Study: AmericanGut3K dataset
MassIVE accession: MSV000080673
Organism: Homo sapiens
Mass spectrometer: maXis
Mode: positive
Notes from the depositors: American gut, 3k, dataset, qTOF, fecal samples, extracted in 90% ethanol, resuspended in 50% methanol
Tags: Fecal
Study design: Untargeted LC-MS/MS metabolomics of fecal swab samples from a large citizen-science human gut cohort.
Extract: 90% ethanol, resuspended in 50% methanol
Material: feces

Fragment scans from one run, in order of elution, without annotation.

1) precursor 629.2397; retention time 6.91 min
[89.0591:16] | [133.0840:15] | [177.1104:18] | [261.1038:18] | [397.1315:14]
[409.1310:37] | [427.3590:12] | [507.1960:12] | [623.3431:13] | [629.2347:100]

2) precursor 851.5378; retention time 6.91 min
[87.0417:17] | [164.9262:13] | [223.1532:10] | [384.2919:12] | [463.2595:14]
[806.5406:14] | [847.5935:17] | [848.6112:11] | [849.5818:11] | [851.5314:100]

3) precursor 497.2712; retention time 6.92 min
[125.0981:17] | [133.0827:13] | [177.1092:12] | [187.1069:14] | [213.0714:13]
[283.1772:15] | [479.3997:53] | [480.4102:24] | [495.2996:13] | [497.2704:100]

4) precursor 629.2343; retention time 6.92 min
[255.2363:12] | [261.1088:19] | [301.2585:10] | [409.1144:12] | [410.1200:10]
[427.3398:12] | [470.3683:12] | [497.7714:10] | [626.4485:13] | [629.2355:100]

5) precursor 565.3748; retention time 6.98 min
[209.1699:4] | [249.0378:5] | [267.1156:9] | [360.8273:6] | [377.2585:6]
[378.2765:7] | [383.2533:6] | [563.3577:13] | [563.4133:5] | [565.3707:100]

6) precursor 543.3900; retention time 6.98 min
[125.0926:29] | [177.1191:33] | [227.1275:100] | [245.1361:76] | [355.2870:61]
[491.3692:32] | [508.3618:32] | [525.3829:85] | [526.3846:73] | [541.5088:42]

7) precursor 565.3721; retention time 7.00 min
[89.0590:4] | [115.0780:5] | [237.0808:5] | [267.1134:6] | [322.2474:4]
[323.1481:4] | [383.3307:6] | [563.2759:4] | [563.3557:7] | [565.3701:100]

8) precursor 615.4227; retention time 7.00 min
[87.0421:19] | [115.0724:11] | [170.1147:10] | [471.2679:10] | [516.8235:11]
[603.4260:11] | [611.3439:13] | [612.9315:14] | [613.4031:13] | [615.4223:100]

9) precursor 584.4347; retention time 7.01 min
[133.0831:17] | [177.1139:17] | [345.2310:8] | [371.2234:9] | [526.3083:10]
[539.4119:11] | [550.3845:11] | [567.4114:9] | [581.3985:12] | [584.4417:100]

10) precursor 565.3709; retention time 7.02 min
[89.0583:10] | [109.1013:5] | [133.0871:10] | [191.1089:5] | [247.1465:5]
[327.2053:5] | [541.2823:8] | [547.3485:6] | [563.3568:17] | [565.3728:100]

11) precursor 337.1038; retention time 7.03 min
[81.0695:6] | [135.1194:6] | [142.0768:7] | [215.1397:6] | [229.1922:11]
[229.9123:10] | [276.9858:6] | [277.2106:6] | [315.6771:6] | [337.1030:100]

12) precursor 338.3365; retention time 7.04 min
[170.1626:100] | [226.2152:53] | [278.2410:45] | [293.1966:42] | [310.8903:50]
[338.3363:95]
